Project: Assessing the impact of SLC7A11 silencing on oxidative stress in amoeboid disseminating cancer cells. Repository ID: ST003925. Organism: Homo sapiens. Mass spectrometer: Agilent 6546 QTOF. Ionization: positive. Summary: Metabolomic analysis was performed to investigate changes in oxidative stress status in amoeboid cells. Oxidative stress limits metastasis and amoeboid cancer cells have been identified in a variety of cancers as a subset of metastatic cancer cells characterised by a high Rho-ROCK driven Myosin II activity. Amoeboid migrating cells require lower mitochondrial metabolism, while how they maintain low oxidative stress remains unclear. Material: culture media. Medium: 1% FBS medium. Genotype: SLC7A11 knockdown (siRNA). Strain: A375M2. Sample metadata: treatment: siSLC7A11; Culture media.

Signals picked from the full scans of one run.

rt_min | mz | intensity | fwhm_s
7.23 | 290.007 | 1.0e4 | 7
7.23 | 374.912 | 9.5e3 | 40
7.23 | 159.041 | 9.4e3 | 8
7.23 | 547.067 | 9.2e3 | 5
7.23 | 251.053 | 8.0e3 | 6
7.23 | 732.051 | 7.8e3 | 5
7.23 | 717.014 | 7.1e3 | 6
7.23 | 641.927 | 6.9e3 | 10
7.23 | 234.045 | 6.6e3 | 10
7.23 | 710.070 | 6.4e3 | 7
7.23 | 244.015 | 6.2e3 | 8
7.23 | 490.080 | 6.0e3 | 5
7.24 | 459.021 | 2.7e4 | 21
7.24 | 155.080 | 1.1e4 | 22
7.24 | 172.115 | 7.0e3 | 21
7.24 | 520.093 | 5.9e3 | 7
7.26 | 221.090 | 1.4e4 | 10
7.26 | 536.068 | 1.2e4 | 6
7.26 | 416.113 | 9.1e3 | 6
7.28 | 130.064 | 3.7e4 | 6
7.28 | 132.043 | 2.6e4 | 7
7.28 | 175.085 | 2.0e4 | 6
7.28 | 203.079 | 1.9e4 | 14
7.28 | 529.124 | 1.5e4 | 6
7.28 | 157.075 | 1.3e4 | 13
7.28 | 515.122 | 1.1e4 | 6
7.28 | 485.098 | 9.8e3 | 8
7.28 | 285.030 | 8.3e3 | 10
7.29 | 531.085 | 3.7e4 | 5
7.29 | 203.055 | 3.2e4 | 7
7.29 | 202.015 | 2.7e4 | 6
7.29 | 295.088 | 1.8e4 | 7
7.29 | 142.085 | 1.4e4 | 14
7.29 | 493.139 | 1.4e4 | 6
7.29 | 515.112 | 1.3e4 | 6
7.29 | 229.062 | 1.2e4 | 6
7.29 | 169.132 | 1.0e4 | 15
7.29 | 326.130 | 8.7e3 | 7
7.29 | 466.990 | 8.1e3 | 7
7.29 | 250.072 | 7.1e3 | 6
7.29 | 775.340 | 6.7e3 | 6
7.29 | 132.010 | 5.7e3 | 7
7.29 | 125.070 | 5.5e3 | 15
7.31 | 299.119 | 3.3e4 | 6
7.31 | 168.062 | 2.8e4 | 6
7.31 | 615.167 | 2.6e4 | 7
7.31 | 167.080 | 2.2e4 | 15
7.31 | 197.127 | 2.2e4 | 6
7.31 | 503.207 | 2.2e4 | 12
7.31 | 196.124 | 2.0e4 | 11
7.31 | 707.048 | 1.8e4 | 5
7.31 | 103.020 | 1.7e4 | 7
7.31 | 213.122 | 1.7e4 | 15
7.31 | 317.119 | 1.6e4 | 5
7.31 | 156.010 | 1.4e4 | 6
7.31 | 153.101 | 1.2e4 | 14
7.31 | 273.106 | 1.2e4 | 6
7.31 | 305.119 | 1.0e4 | 5
7.31 | 401.070 | 1.0e4 | 5
7.31 | 637.148 | 9.7e3 | 7
7.31 | 487.015 | 9.2e3 | 5
7.31 | 525.128 | 8.2e3 | 6
7.31 | 557.119 | 7.9e3 | 5
7.31 | 467.001 | 6.4e3 | 9
7.31 | 729.019 | 6.4e3 | 5
7.31 | 271.060 | 5.9e3 | 16
7.33 | 166.071 | 1.2e4 | 7
7.33 | 455.026 | 9.1e3 | 6
7.33 | 146.059 | 6.5e3 | 6
7.34 | 694.227 | 3.7e4 | 5
7.34 | 262.163 | 2.6e4 | 5
7.34 | 186.075 | 1.2e4 | 5
7.34 | 122.059 | 7.1e3 | 13
7.34 | 153.040 | 6.7e3 | 11
7.34 | 279.063 | 6.5e3 | 13
7.34 | 295.059 | 6.4e3 | 12
7.34 | 279.071 | 6.1e3 | 12
7.34 | 436.137 | 5.6e3 | 21
7.34 | 292.125 | 5.5e3 | 5
7.36 | 390.879 | 2.9e4 | 37
7.36 | 267.129 | 7.3e3 | 7
7.36 | 297.099 | 6.5e3 | 10
7.36 | 440.138 | 6.2e3 | 7
7.36 | 218.888 | 5.9e3 | 24
7.38 | 199.115 | 3.6e4 | 5
7.38 | 183.111 | 2.4e4 | 21
7.38 | 378.174 | 1.3e4 | 8
7.38 | 198.939 | 1.2e4 | 19
7.38 | 239.032 | 1.0e4 | 6
7.38 | 634.983 | 9.8e3 | 5
7.38 | 566.841 | 7.4e3 | 19
7.38 | 139.085 | 7.2e3 | 15
7.38 | 414.995 | 5.9e3 | 14
7.38 | 496.967 | 5.4e3 | 4
7.39 | 150.054 | 2.0e4 | 7
7.39 | 245.148 | 1.5e4 | 12
7.39 | 132.064 | 1.3e4 | 9
7.39 | 217.117 | 6.5e3 | 6
7.41 | 118.016 | 3.7e4 | 5
7.41 | 274.038 | 2.5e4 | 5
